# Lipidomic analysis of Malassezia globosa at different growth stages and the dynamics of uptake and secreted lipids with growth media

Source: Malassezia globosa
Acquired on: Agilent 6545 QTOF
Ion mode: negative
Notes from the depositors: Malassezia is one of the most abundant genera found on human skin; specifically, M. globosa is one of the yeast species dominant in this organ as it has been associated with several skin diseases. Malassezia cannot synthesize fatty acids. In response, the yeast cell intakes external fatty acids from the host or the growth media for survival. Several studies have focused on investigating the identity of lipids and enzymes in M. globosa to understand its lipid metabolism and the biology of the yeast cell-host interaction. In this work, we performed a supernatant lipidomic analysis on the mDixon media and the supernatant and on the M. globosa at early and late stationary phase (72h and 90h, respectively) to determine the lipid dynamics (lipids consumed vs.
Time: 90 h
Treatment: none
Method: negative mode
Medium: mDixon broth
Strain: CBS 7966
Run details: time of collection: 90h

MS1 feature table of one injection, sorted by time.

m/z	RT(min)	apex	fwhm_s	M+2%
147.007	7.46	1.0e3	4	-
156.014	7.47	9.2e2	8	-
248.025	7.47	1.6e3	6	-
172.830	7.47	1.6e3	4	-
145.016	7.47	1.1e3	2	-
173.010	7.47	9.5e2	5	-
148.007	7.48	1.1e3	2	-
246.025	7.48	1.0e3	3	-
249.022	7.49	1.3e3	9	-
174.828	7.49	9.1e2	9	-
220.028	7.49	8.5e2	2	-
147.009	7.50	1.4e3	4	-
176.020	7.50	1.0e3	4	-
136.862	7.51	1.6e3	1	-
206.016	7.51	9.7e2	3	-
456.264	7.52	1.1e3	2	-
104.021	7.52	1.0e3	3	-
149.005	7.52	9.0e2	8	-
457.263	7.52	8.7e2	3	-
109.041	7.52	1.5e3	2	-
442.268	7.52	1.2e3	6	-
484.278	7.53	1.8e3	5	-
413.256	7.53	1.1e3	4	-
439.272	7.53	1.1e3	4	-
429.270	7.53	8.8e2	4	-
410.328	7.53	8.7e2	4	-
282.271	7.53	1.6e3	3	-
451.293	7.53	1.2e3	3	-
746.616	7.53	1.1e3	3	-
481.331	7.53	9.4e2	3	-
139.007	7.54	1.4e3	3	-
149.009	7.54	1.1e3	3	-
299.028	7.54	8.9e2	4	-
635.150	7.54	8.8e2	4	-
457.301	7.55	1.5e3	5	-
265.149	7.55	1.1e3	4	-
681.156	7.55	8.7e2	3	-
297.155	7.55	8.6e2	4	-
669.579	7.55	8.3e2	3	-
423.296	7.55	1.8e3	2	-
437.311	7.55	1.6e3	3	-
413.253	7.55	1.2e3	5	-
349.238	7.55	1.1e3	3	-
297.048	7.55	9.7e2	3	-
415.267	7.55	8.7e2	5	-
416.325	7.55	8.7e2	5	-
409.279	7.55	8.5e2	4	-
132.015	7.56	1.5e3	4	-
461.329	7.56	1.1e3	2	-
418.325	7.56	8.9e2	4	-
457.260	7.57	1.1e3	4	-
315.078	7.57	9.0e2	3	-
461.309	7.57	8.7e2	5	-
469.262	7.58	1.5e3	6	-
468.264	7.58	1.4e3	3	-
443.266	7.58	1.1e3	5	-
805.985	7.59	9.1e2	6	-
559.329	7.60	1.0e3	3	-
177.016	7.60	9.4e2	8	-
217.034	7.61	9.4e2	3	-
275.018	7.62	8.7e2	2	-
1036.996	7.62	8.6e2	14	-
220.028	7.63	9.1e2	11	-
247.061	7.65	8.4e2	6	-
125.899	7.65	1.5e3	4	-
232.013	7.66	1.6e3	6	-
128.002	7.66	1.2e3	4	-
235.023	7.66	1.2e3	6	-
161.012	7.69	8.7e2	3	-
116.928	7.70	8.3e2	3	-
249.021	7.70	1.7e3	6	-
104.998	7.71	1.4e3	6	-
105.017	7.71	1.7e3	10	-
114.020	7.74	1.2e3	3	-
216.016	7.74	8.6e2	4	-
230.014	7.75	1.2e3	2	-
511.365	7.76	1.1e3	4	-
269.249	7.78	1.0e3	4	-
174.828	7.78	8.9e2	5	-
498.312	7.81	8.4e2	6	-
762.602	7.81	1.1e3	12	-
516.324	7.81	1.0e3	13	-
218.929	7.81	1.0e3	4	-
558.334	7.81	9.9e2	7	-
471.316	7.81	8.3e2	2	-
245.029	7.82	8.4e2	8	-
103.002	7.83	1.8e3	9	-
499.310	7.83	9.8e2	6	-
457.300	7.85	1.5e3	5	-
747.619	7.85	1.1e3	16	-
149.004	7.85	1.0e3	11	-
219.049	7.85	8.3e2	5	-
174.025	7.86	1.6e3	4	-
489.316	7.86	8.6e2	2	-
148.008	7.86	8.6e2	2	-
281.251	7.87	1.5e3	2	-
176.020	7.87	1.3e3	9	-
246.027	7.87	1.6e3	6	-
231.013	7.88	1.2e3	9	-
159.024	7.88	1.1e3	10	-
107.025	7.89	1.0e3	3	-
207.010	7.89	8.4e2	2	-
132.014	7.90	1.7e3	5	-
261.042	7.90	9.6e2	7	-
189.022	7.91	8.5e2	5	-
1036.994	7.91	9.2e2	9	-
335.012	7.92	9.7e2	4	-
193.013	7.92	8.6e2	4	-
168.836	7.96	1.8e3	8	-
156.014	7.96	1.3e3	2	-
128.998	7.97	1.1e3	11	-
585.253	7.97	9.9e2	2	-
219.029	7.99	1.7e3	19	-
119.025	7.99	1.0e3	3	-
269.250	8.00	1.1e3	3	-
104.997	8.00	1.6e3	3	-
813.601	8.00	8.6e2	17	-
177.017	8.01	1.2e3	3	-
263.035	8.01	8.4e2	9	-
247.062	8.01	8.4e2	10	-
136.863	8.02	1.5e3	3	-
725.644	8.02	1.5e3	14	-
221.025	8.04	1.1e3	3	-
104.020	8.04	9.1e2	3	-
265.148	8.05	8.3e2	2	-
293.179	8.08	1.2e3	10	-
200.024	8.09	8.4e2	3	-
115.921	8.10	1.9e3	6	-
128.998	8.10	9.4e2	3	-
174.828	8.10	8.4e2	7	-
177.002	8.11	9.9e2	5	-
206.014	8.13	1.5e3	4	-
159.021	8.13	1.0e3	3	-
451.292	8.14	1.4e3	2	-
207.012	8.15	1.0e3	2	-
146.012	8.16	1.5e3	2	-
177.017	8.16	9.7e2	5	-
139.007	8.17	1.2e3	2	-
669.511	8.17	1.1e3	4	-
104.021	8.18	9.5e2	6	-
230.014	8.19	1.0e3	9	-
955.971	8.20	1.9e3	7	-
219.049	8.20	1.0e3	3	-
221.025	8.22	1.3e3	3	-
709.153	8.22	9.6e2	9	-
113.003	8.22	1.7e3	6	-
160.009	8.24	9.3e2	17	-
465.343	8.24	8.3e2	11	-
255.234	8.25	1.2e3	5	-
203.033	8.25	9.1e2	4	-
249.022	8.26	1.8e3	19	-
247.024	8.27	1.6e3	5	-
234.027	8.28	1.1e3	8	-
173.028	8.29	8.5e2	11	-
702.534	8.29	1.7e3	3	-
703.538	8.29	1.4e3	3	-
235.023	8.29	1.1e3	16	-
275.022	8.31	8.6e2	3	-
645.512	8.32	1.5e3	3	-
231.012	8.32	1.2e3	10	-
983.992	8.32	9.7e2	2	-
129.021	8.33	1.8e3	4	-
156.015	8.33	1.5e3	3	-
176.020	8.34	1.1e3	3	-
161.004	8.34	9.2e2	6	-
185.009	8.34	9.0e2	2	-
531.318	8.36	1.1e3	9	-
246.065	8.36	8.4e2	7	-
217.036	8.37	1.0e3	3	-
116.929	8.37	9.0e2	6	-
148.008	8.38	8.8e2	6	-
175.021	8.39	1.9e3	4	-
219.029	8.39	1.6e3	4	-
245.029	8.39	1.2e3	5	-
112.007	8.40	1.4e3	3	-
262.038	8.41	8.6e2	9	-
161.004	8.41	1.1e3	6	-
159.024	8.42	1.1e3	4	-
128.002	8.43	9.5e2	6	-
169.834	8.44	9.8e2	5	-
221.024	8.46	9.0e2	13	-
160.009	8.46	1.0e3	5	-
247.062	8.47	9.7e2	11	-
134.895	8.47	9.2e2	6	-
513.327	8.47	9.2e2	1	-
729.551	8.47	1.2e3	3	-
105.017	8.48	1.6e3	2	-
220.028	8.48	1.1e3	6	-
203.035	8.48	9.5e2	5	-
173.010	8.49	1.1e3	2	-
161.024	8.49	9.2e2	2	-
219.027	8.49	1.3e3	4	-
149.004	8.50	1.1e3	8	-
167.837	8.51	9.8e2	4	-
102.005	8.53	1.1e3	4	-
191.015	8.54	1.5e3	2	-
218.032	8.55	1.6e3	6	-
221.010	8.55	8.6e2	4	-
206.015	8.55	8.6e2	7	-
231.013	8.56	1.1e3	3	-
